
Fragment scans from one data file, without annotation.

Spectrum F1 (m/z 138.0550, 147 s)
m (5-25%): 92.0495. vs (60-100%): 120.0444.
